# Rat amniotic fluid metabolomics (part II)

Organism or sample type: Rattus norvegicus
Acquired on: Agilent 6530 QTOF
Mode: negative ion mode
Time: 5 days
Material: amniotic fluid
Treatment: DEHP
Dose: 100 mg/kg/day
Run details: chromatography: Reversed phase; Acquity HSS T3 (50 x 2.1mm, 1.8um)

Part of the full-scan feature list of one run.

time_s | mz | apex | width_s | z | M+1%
1347 | 347.120 | 2.9e3 | 4 | - | -
1347 | 607.349 | 2.8e3 | 3 | 1 | 56
1347 | 348.102 | 2.7e3 | 4 | - | -
1347 | 582.358 | 2.4e3 | 2 | - | -
1347 | 400.161 | 2.4e3 | 3 | - | -
1347 | 559.334 | 2.4e3 | 2 | - | -
1347 | 337.205 | 2.2e3 | 3 | - | -
1347 | 355.074 | 2.2e3 | 3 | - | -
1347 | 381.138 | 1.8e3 | 3 | - | -
1347 | 455.410 | 1.8e3 | 2 | - | -
1347 | 487.122 | 1.6e3 | 5 | - | -
1347 | 547.307 | 1.6e3 | 3 | - | -
1347 | 415.122 | 1.6e3 | 4 | - | -
1347 | 443.118 | 1.5e3 | 5 | - | -
1347 | 675.339 | 1.5e3 | 3 | - | -
1347 | 198.931 | 1.5e3 | 58 | - | -
1347 | 583.369 | 1.4e3 | 2 | - | -
1347 | 426.151 | 1.3e3 | 4 | - | -
1347 | 555.105 | 1.3e3 | 4 | - | -
1347 | 353.075 | 1.3e3 | 2 | - | -
1347 | 373.134 | 1.2e3 | 3 | - | -
1347 | 265.154 | 1.1e3 | 7 | - | -
1347 | 743.325 | 1.1e3 | 3 | - | -
1347 | 625.321 | 1.1e3 | 2 | - | -
1347 | 363.104 | 1.0e3 | 3 | - | -
1347 | 721.564 | 1.0e3 | 2 | - | -
1347 | 737.306 | 1.0e3 | 2 | - | -
1347 | 524.336 | 2.6e3 | 3 | - | -
1347 | 347.125 | 2.6e3 | 5 | - | -
1347 | 606.335 | 2.2e3 | 3 | - | -
1347 | 357.072 | 1.9e3 | 3 | - | -
1347 | 342.152 | 1.6e3 | 3 | - | -
1347 | 504.278 | 1.2e3 | 3 | - | -
1347 | 597.322 | 1.0e3 | 2 | - | -
1348 | 413.248 | 4.6e3 | 3 | 1 | 26
1348 | 423.275 | 3.2e3 | 3 | - | -
1348 | 389.253 | 1.8e3 | 3 | - | -
1348 | 399.270 | 1.6e3 | 3 | - | -
1348 | 684.346 | 1.0e3 | 4 | - | -
1349 | 554.346 | 4.4e3 | 3 | 1 | 25
1349 | 135.899 | 1.6e3 | 53 | - | -
1349 | 466.295 | 1.6e3 | 2 | - | -
1349 | 337.199 | 1.1e3 | 3 | - | -
1349 | 203.885 | 1.0e3 | 11 | - | -
1350 | 102.944 | 3.0e3 | 12 | - | -
1350 | 248.961 | 2.2e3 | 31 | - | -
1350 | 431.181 | 1.7e3 | 3 | 1 | 38
1350 | 207.837 | 1.2e3 | 12 | - | -
1350 | 508.875 | 1.0e3 | 12 | - | -
1350 | 457.136 | 9.6e2 | 7 | - | -
1350 | 325.218 | 3.1e3 | 2 | - | -
1350 | 395.245 | 1.7e3 | 5 | - | -
1350 | 712.445 | 9.5e2 | 5 | 1 | 63
1350 | 518.322 | 9.4e2 | 2 | - | -
1351 | 438.300 | 2.2e3 | 3 | - | -
1351 | 516.322 | 2.1e3 | 3 | - | -
1351 | 490.153 | 1.3e3 | 4 | - | -
1351 | 440.888 | 1.2e3 | 10 | - | -
1351 | 182.899 | 1.0e3 | 30 | - | -
1351 | 194.922 | 1.0e3 | 17 | - | -
1351 | 119.908 | 3.7e3 | 12 | - | -
1351 | 592.362 | 3.0e3 | 4 | 1 | 45
1351 | 102.946 | 2.9e3 | 8 | - | -
1351 | 142.928 | 1.7e3 | 55 | - | -
1351 | 345.209 | 1.1e3 | 4 | - | -
1351 | 148.930 | 9.9e2 | 6 | - | -
1352 | 347.258 | 3.7e3 | 3 | 1 | 26
1352 | 145.926 | 3.7e3 | 70 | - | -
1352 | 516.155 | 2.5e3 | 12 | 1 | 35
1352 | 664.417 | 1.6e3 | 4 | 1 | 46
1352 | 162.933 | 1.0e3 | 32 | - | -
1352 | 375.267 | 9.3e2 | 6 | - | -
1352 | 550.352 | 1.3e3 | 3 | - | -
1352 | 311.325 | 1.1e3 | 8 | - | -
1353 | 275.168 | 1.2e3 | 22 | - | -
1353 | 487.218 | 9.7e2 | 5 | - | -
1354 | 558.332 | 3.6e3 | 3 | 1 | 31
1354 | 354.147 | 1.3e3 | 3 | - | -
1354 | 393.123 | 1.2e3 | 4 | - | -
1354 | 471.160 | 1.0e3 | 5 | - | -
1354 | 383.174 | 3.9e3 | 3 | - | -
1354 | 599.507 | 3.4e3 | 4 | 1 | 36
1354 | 382.145 | 2.5e3 | 4 | - | -
1354 | 497.254 | 2.3e3 | 5 | - | -
1354 | 401.149 | 2.2e3 | 3 | 1 | 36
1354 | 372.118 | 2.2e3 | 4 | - | -
1354 | 451.163 | 1.9e3 | 5 | 1 | 39
1354 | 426.170 | 1.5e3 | 4 | - | -
1354 | 373.135 | 1.2e3 | 3 | - | -
1354 | 509.122 | 1.1e3 | 6 | 1 | 53
1354 | 449.315 | 1.0e3 | 7 | - | -
1354 | 587.137 | 9.4e2 | 2 | - | -
1355 | 726.456 | 4.9e3 | 4 | 1 | 42
1355 | 585.491 | 2.5e3 | 4 | 1 | 52
1355 | 694.430 | 2.4e3 | 5 | 1 | 45
1355 | 716.426 | 1.5e3 | 3 | 1 | 41
1355 | 519.155 | 1.4e3 | 6 | - | -
1355 | 441.135 | 1.0e3 | 6 | - | -
1355 | 500.187 | 9.8e2 | 4 | - | -
1355 | 493.351 | 9.7e2 | 5 | - | -
1355 | 379.155 | 2.7e3 | 14 | - | -
1355 | 537.370 | 1.2e3 | 2 | - | -
1355 | 473.155 | 9.7e2 | 6 | - | -
1356 | 542.337 | 1.7e3 | 3 | - | -
1356 | 341.143 | 1.4e3 | 5 | - | -
1356 | 464.315 | 1.2e3 | 3 | - | -
1356 | 469.264 | 1.1e3 | 5 | - | -
1356 | 385.255 | 9.7e2 | 5 | - | -
1356 | 365.245 | 3.7e3 | 3 | 1 | 28
1356 | 309.202 | 3.4e3 | 5 | - | -
1356 | 375.274 | 2.3e3 | 3 | - | -
1356 | 287.223 | 2.3e3 | 5 | - | -
1356 | 439.160 | 1.5e3 | 5 | 1 | 41
1356 | 507.143 | 1.1e3 | 5 | - | -
1356 | 457.146 | 1.1e3 | 2 | - | -
1356 | 632.349 | 1.0e3 | 3 | - | -
1356 | 620.359 | 9.7e2 | 3 | - | -
1357 | 379.148 | 2.9e3 | 4 | - | -
1357 | 371.172 | 2.2e3 | 4 | - | -
1357 | 171.139 | 1.2e3 | 21 | - | -
1357 | 291.232 | 1.1e3 | 2 | - | -
1357 | 445.210 | 1.8e3 | 12 | - | -
1357 | 401.290 | 1.7e3 | 2 | - | -
1357 | 455.252 | 1.3e3 | 17 | - | -
1358 | 102.934 | 3.1e3 | 6 | - | -
1358 | 102.953 | 2.4e3 | 7 | - | -
1358 | 283.264 | 2.0e3 | 11 | 1 | 21
1358 | 431.189 | 1.2e3 | 9 | - | -
1358 | 129.937 | 4.0e3 | 12 | - | -
1358 | 494.110 | 2.0e3 | 10 | - | -
1358 | 512.198 | 1.9e3 | 13 | - | -
1358 | 506.133 | 1.6e3 | 12 | - | -
1358 | 508.123 | 1.6e3 | 9 | - | -
1358 | 138.895 | 1.3e3 | 27 | - | -
1358 | 816.438 | 1.1e3 | 11 | - | -
1359 | 704.336 | 3.5e3 | 3 | - | -
1359 | 217.952 | 3.2e3 | 11 | - | -
1359 | 573.492 | 2.7e3 | 6 | 1 | 41
1359 | 766.307 | 2.2e3 | 3 | - | -
1359 | 315.233 | 2.0e3 | 2 | - | -
1359 | 115.955 | 1.4e3 | 8 | - | -
1359 | 394.291 | 1.3e3 | 13 | - | -
1359 | 469.269 | 1.1e3 | 4 | - | -
1359 | 491.363 | 1.1e3 | 13 | - | -
1359 | 231.930 | 9.7e2 | 15 | - | -
1359 | 548.297 | 4.0e3 | 3 | - | -
1359 | 587.506 | 3.8e3 | 3 | 1 | 51
1359 | 626.320 | 3.4e3 | 3 | - | -
1359 | 654.310 | 3.1e3 | 3 | 1 | 54
1359 | 640.291 | 2.7e3 | 3 | - | -
1359 | 370.145 | 2.5e3 | 5 | - | -
1359 | 580.233 | 1.8e3 | 3 | - | -
1359 | 834.530 | 1.7e3 | 3 | 1 | 56
1359 | 341.270 | 1.4e3 | 5 | - | -
1359 | 812.456 | 1.3e3 | 10 | - | -
1359 | 360.118 | 1.2e3 | 5 | - | -
1359 | 618.370 | 1.1e3 | 4 | - | -
1359 | 610.264 | 1.1e3 | 3 | - | -
1360 | 698.320 | 2.8e3 | 4 | - | -
1360 | 918.583 | 2.6e3 | 2 | 1 | 50
1360 | 525.178 | 5.1e3 | 3 | 1 | 40
1360 | 467.139 | 4.8e3 | 2 | - | -
1360 | 447.152 | 2.7e3 | 4 | - | -
1360 | 531.195 | 2.5e3 | 3 | - | -
1360 | 807.414 | 2.5e3 | 3 | 1 | 65
1360 | 593.165 | 2.4e3 | 3 | 1 | 32
1360 | 464.197 | 2.0e3 | 3 | - | -
1360 | 490.162 | 2.0e3 | 9 | - | -
1360 | 472.160 | 1.9e3 | 5 | - | -
1360 | 440.318 | 1.7e3 | 4 | - | -
1360 | 796.405 | 1.5e3 | 2 | - | -
1360 | 587.145 | 1.4e3 | 5 | - | -
1360 | 478.168 | 1.3e3 | 2 | - | -
1360 | 661.150 | 1.2e3 | 3 | - | -
1360 | 751.384 | 1.2e3 | 3 | - | -
1360 | 830.532 | 1.1e3 | 2 | - | -
1360 | 543.150 | 1.1e3 | 4 | - | -
1360 | 780.423 | 1.1e3 | 3 | - | -
1360 | 561.122 | 1.0e3 | 3 | - | -
1361 | 758.418 | 4.6e3 | 2 | - | -
1361 | 481.168 | 4.4e3 | 3 | 1 | 44
1361 | 455.109 | 3.8e3 | 3 | - | -
1361 | 299.257 | 3.3e3 | 2 | - | -
1361 | 745.440 | 3.1e3 | 3 | 1 | 52
1361 | 442.180 | 2.0e3 | 2 | - | -
1361 | 449.153 | 1.7e3 | 2 | - | -
1361 | 756.429 | 1.6e3 | 3 | - | -
1361 | 755.399 | 1.3e3 | 3 | - | -
1361 | 731.398 | 1.3e3 | 2 | - | -
1361 | 655.137 | 1.3e3 | 4 | - | -
1361 | 742.431 | 1.1e3 | 3 | - | -
1361 | 813.450 | 1.1e3 | 4 | - | -
1361 | 521.169 | 1.1e3 | 5 | - | -
1361 | 714.398 | 4.6e3 | 2 | - | -
1361 | 759.417 | 4.0e3 | 2 | 1 | 48
1361 | 453.167 | 3.9e3 | 3 | - | -
1361 | 735.413 | 3.5e3 | 4 | 1 | 56
1361 | 826.595 | 3.5e3 | 4 | 1 | 58
1361 | 476.185 | 3.5e3 | 3 | - | -
1361 | 448.147 | 3.1e3 | 3 | - | -
1361 | 313.170 | 3.0e3 | 26 | - | -
1361 | 721.441 | 2.9e3 | 3 | 1 | 59
1361 | 432.167 | 2.8e3 | 4 | - | -
1361 | 723.373 | 2.7e3 | 3 | 1 | 57
1361 | 631.470 | 2.1e3 | 3 | 1 | 39
1361 | 773.397 | 1.3e3 | 3 | - | -
1361 | 801.387 | 9.3e2 | 3 | - | -
1362 | 451.164 | 4.4e3 | 4 | - | -
1362 | 422.134 | 4.2e3 | 3 | - | -
1362 | 501.182 | 4.1e3 | 5 | - | -
1362 | 439.208 | 3.9e3 | 4 | - | -
1362 | 691.418 | 3.7e3 | 3 | - | -
1362 | 431.106 | 3.4e3 | 3 | - | -
1362 | 690.397 | 2.8e3 | 2 | - | -
1362 | 699.374 | 2.3e3 | 3 | 1 | 57
1362 | 401.291 | 2.3e3 | 6 | - | -
1362 | 697.440 | 2.1e3 | 3 | - | -
1362 | 705.392 | 1.2e3 | 3 | - | -
1362 | 519.150 | 1.1e3 | 2 | - | -
1362 | 706.393 | 1.0e3 | 2 | - | -
1362 | 968.644 | 1.0e3 | 2 | - | -
1362 | 435.101 | 1.0e3 | 4 | - | -
1362 | 483.298 | 9.5e2 | 7 | - | -
1362 | 441.134 | 4.2e3 | 3 | - | -
1362 | 605.456 | 4.1e3 | 3 | 1 | 54
1362 | 734.418 | 3.5e3 | 3 | - | -
1362 | 709.402 | 3.4e3 | 3 | - | -
1362 | 711.410 | 2.7e3 | 4 | - | -
1362 | 685.399 | 2.7e3 | 2 | - | -
1362 | 466.164 | 2.3e3 | 3 | - | -
1362 | 667.420 | 2.2e3 | 3 | 1 | 37
1362 | 666.398 | 1.9e3 | 2 | - | -
1362 | 687.407 | 1.8e3 | 2 | - | -
1362 | 569.163 | 1.7e3 | 5 | - | -
1362 | 675.372 | 1.6e3 | 2 | - | -
1362 | 507.194 | 1.4e3 | 2 | - | -
1362 | 537.415 | 1.2e3 | 6 | - | -
1363 | 409.189 | 5.0e3 | 3 | 1 | 29
1363 | 477.177 | 4.8e3 | 2 | 1 | 28
1363 | 417.136 | 4.1e3 | 3 | - | -
1363 | 337.192 | 3.6e3 | 3 | - | -
1363 | 315.210 | 3.0e3 | 3 | - | -
1363 | 408.161 | 2.6e3 | 3 | - | -
1363 | 415.210 | 2.4e3 | 3 | 1 | 34
1363 | 325.236 | 2.4e3 | 4 | - | -
1363 | 398.133 | 2.3e3 | 3 | - | -
1363 | 686.416 | 1.9e3 | 3 | - | -
1363 | 545.164 | 1.5e3 | 5 | 1 | 38
1363 | 661.397 | 1.5e3 | 3 | 1 | 56
1363 | 431.313 | 1.4e3 | 3 | - | -
1363 | 613.152 | 1.4e3 | 3 | - | -
1363 | 569.168 | 1.3e3 | 4 | - | -
1363 | 643.414 | 1.3e3 | 3 | - | -
1363 | 409.103 | 1.3e3 | 3 | - | -
1363 | 483.189 | 1.3e3 | 3 | - | -
1363 | 712.424 | 1.2e3 | 5 | - | -
1363 | 495.152 | 1.1e3 | 4 | - | -
1363 | 353.207 | 9.7e2 | 7 | - | -
1363 | 419.317 | 1.3e3 | 9 | - | -
1363 | 271.231 | 9.3e2 | 5 | - | -
1364 | 594.375 | 1.3e3 | 4 | - | -
1364 | 162.933 | 1.1e3 | 13 | - | -
1364 | 227.201 | 2.3e3 | 8 | - | -
1364 | 433.333 | 2.2e3 | 2 | 1 | 34
1364 | 372.901 | 1.2e3 | 6 | - | -
1364 | 171.138 | 1.2e3 | 6 | - | -
1365 | 370.244 | 3.3e3 | 16 | - | -
1365 | 129.936 | 2.9e3 | 6 | - | -
1365 | 304.913 | 2.0e3 | 6 | - | -
1365 | 378.918 | 1.8e3 | 6 | - | -
1365 | 501.321 | 1.6e3 | 3 | - | -
1365 | 644.397 | 1.5e3 | 3 | 1 | 57
1365 | 494.112 | 1.4e3 | 2 | - | -
1365 | 172.870 | 1.2e3 | 8 | - | -
1365 | 165.898 | 1.0e3 | 4 | - | -
1365 | 325.184 | 9.4e2 | 5 | - | -
1365 | 146.925 | 3.3e3 | 7 | - | -
1365 | 502.163 | 2.9e3 | 3 | - | -
1365 | 310.931 | 2.1e3 | 7 | - | -
1365 | 232.915 | 1.3e3 | 4 | - | -
1365 | 440.889 | 1.3e3 | 5 | - | -
1365 | 138.897 | 1.2e3 | 3 | - | -
1365 | 253.216 | 1.1e3 | 3 | - | -
1365 | 184.901 | 1.0e3 | 5 | - | -
1365 | 508.875 | 1.0e3 | 6 | - | -
1365 | 130.877 | 1.0e3 | 6 | - | -
1366 | 242.943 | 4.5e3 | 7 | - | -
1366 | 173.927 | 3.2e3 | 6 | - | -
1366 | 812.461 | 1.3e3 | 6 | - | -
1366 | 165.894 | 1.3e3 | 5 | - | -
1366 | 983.995 | 9.6e2 | 32 | - | -
1366 | 316.947 | 9.5e2 | 18 | - | -
1366 | 802.424 | 1.9e3 | 9 | 1 | 55
1366 | 431.191 | 1.5e3 | 7 | - | -
1366 | 159.947 | 1.4e3 | 5 | - | -
1366 | 494.107 | 1.3e3 | 3 | - | -
1366 | 149.919 | 1.1e3 | 6 | - | -
1366 | 446.906 | 9.7e2 | 6 | - | -
1366 | 194.923 | 9.4e2 | 5 | - | -
1367 | 138.894 | 1.6e3 | 7 | - | -
1367 | 506.138 | 1.4e3 | 6 | 1 | 39
1367 | 446.211 | 1.4e3 | 10 | - | -
1367 | 457.146 | 1.2e3 | 5 | - | -
1367 | 121.905 | 1.1e3 | 7 | - | -
1367 | 516.154 | 2.9e3 | 6 | - | -
1367 | 398.235 | 2.5e3 | 3 | - | -
1367 | 192.928 | 2.3e3 | 7 | - | -
1367 | 518.155 | 2.0e3 | 6 | - | -
1367 | 467.162 | 1.6e3 | 5 | 1 | 39
1367 | 661.522 | 1.5e3 | 6 | - | -
1367 | 460.213 | 1.4e3 | 3 | - | -
1367 | 826.467 | 1.2e3 | 10 | - | -
1367 | 717.517 | 9.5e2 | 3 | - | -
1368 | 474.204 | 1.3e3 | 10 | - | -
1368 | 115.954 | 1.2e3 | 5 | - | -
1368 | 481.186 | 1.1e3 | 5 | - | -
1368 | 182.900 | 1.1e3 | 6 | - | -
1368 | 128.881 | 1.1e3 | 7 | - | -
1368 | 514.195 | 9.6e2 | 5 | - | -
1368 | 299.258 | 3.3e3 | 4 | 1 | 22
1368 | 445.330 | 2.3e3 | 4 | - | -
1368 | 472.170 | 9.6e2 | 5 | - | -
1369 | 779.556 | 1.5e3 | 6 | - | -
1369 | 747.526 | 9.8e2 | 6 | - | -
1369 | 277.182 | 9.7e2 | 14 | - | -
1369 | 615.396 | 3.2e3 | 5 | - | -
1369 | 606.370 | 1.4e3 | 4 | - | -
1370 | 670.430 | 4.3e3 | 3 | - | -
1370 | 611.395 | 3.9e3 | 3 | - | -
1370 | 371.159 | 3.6e3 | 3 | - | -
1370 | 370.239 | 3.0e3 | 6 | - | -
1370 | 371.233 | 2.8e3 | 13 | - | -
1370 | 442.166 | 2.7e3 | 4 | - | -
1370 | 941.634 | 2.6e3 | 3 | - | -
1370 | 383.168 | 2.5e3 | 5 | - | -
1370 | 450.162 | 2.4e3 | 3 | - | -
1370 | 488.160 | 2.3e3 | 9 | - | -
1370 | 191.861 | 2.1e3 | 3 | - | -
1370 | 470.114 | 1.9e3 | 3 | - | -
1370 | 585.398 | 1.8e3 | 4 | 1 | 39
1370 | 392.129 | 1.5e3 | 3 | - | -
1370 | 607.364 | 1.4e3 | 4 | - | -
1370 | 935.617 | 1.3e3 | 3 | 1 | 59
1370 | 732.414 | 1.3e3 | 4 | - | -
1370 | 931.612 | 1.1e3 | 2 | - | -
1370 | 669.429 | 5.0e3 | 4 | - | -
1370 | 511.473 | 5.0e3 | 3 | 1 | 40
1370 | 412.124 | 4.8e3 | 2 | 1 | 27
1370 | 502.176 | 4.4e3 | 7 | 1 | 27
1370 | 385.103 | 4.3e3 | 6 | 1 | 27
1370 | 381.107 | 4.2e3 | 3 | - | -
1370 | 684.443 | 4.2e3 | 3 | 1 | 58
1370 | 722.438 | 3.9e3 | 2 | - | -
1370 | 429.187 | 3.9e3 | 5 | - | -
1370 | 409.166 | 3.7e3 | 5 | - | -
1370 | 811.676 | 3.4e3 | 3 | 1 | 58
1370 | 726.390 | 3.3e3 | 4 | 1 | 66
1370 | 115.921 | 3.1e3 | 5 | - | -
1370 | 653.391 | 3.1e3 | 4 | - | -
1370 | 390.129 | 2.9e3 | 3 | - | -
1370 | 879.665 | 2.8e3 | 3 | 1 | 55
1370 | 668.410 | 2.6e3 | 3 | - | -
1370 | 101.024 | 2.5e3 | 135 | - | -
1370 | 652.393 | 2.2e3 | 4 | - | -
1370 | 418.071 | 2.2e3 | 2 | - | -
1370 | 464.182 | 2.1e3 | 4 | - | -
1370 | 391.134 | 2.1e3 | 4 | - | -
1370 | 193.857 | 2.1e3 | 2 | - | -
1370 | 592.407 | 2.0e3 | 3 | - | -
1370 | 449.164 | 1.9e3 | 5 | - | -
1370 | 354.159 | 1.9e3 | 2 | - | -
1370 | 424.149 | 1.9e3 | 2 | - | -
1370 | 724.428 | 1.8e3 | 3 | - | -
1370 | 708.422 | 1.7e3 | 3 | - | -
1370 | 490.152 | 1.7e3 | 3 | - | -
1370 | 593.412 | 1.4e3 | 2 | - | -
1370 | 891.622 | 1.3e3 | 2 | - | -
1370 | 632.388 | 1.3e3 | 2 | - | -
1370 | 419.163 | 1.3e3 | 2 | - | -
1370 | 435.300 | 1.3e3 | 4 | - | -
1370 | 434.140 | 1.2e3 | 2 | - | -
1370 | 153.869 | 1.2e3 | 4 | - | -
1370 | 679.388 | 1.1e3 | 4 | - | -
1370 | 604.528 | 1.1e3 | 5 | - | -
1370 | 848.654 | 1.1e3 | 4 | 1 | 84
1370 | 749.362 | 1.1e3 | 3 | 1 | 68
1370 | 583.470 | 1.0e3 | 4 | - | -
1370 | 706.412 | 9.6e2 | 3 | - | -
1370 | 486.158 | 9.6e2 | 3 | - | -
1370 | 710.415 | 9.5e2 | 3 | - | -
1370 | 466.184 | 9.3e2 | 5 | - | -
1370 | 414.205 | 9.3e2 | 5 | - | -
1371 | 607.469 | 2.7e3 | 3 | 1 | 48
1371 | 448.152 | 2.4e3 | 3 | - | -
1371 | 418.158 | 2.3e3 | 5 | - | -
1371 | 737.423 | 1.9e3 | 5 | 1 | 57
1371 | 351.225 | 1.7e3 | 3 | - | -
1371 | 681.384 | 1.6e3 | 3 | - | -
1371 | 721.385 | 1.2e3 | 3 | - | -
1371 | 389.198 | 1.2e3 | 7 | - | -
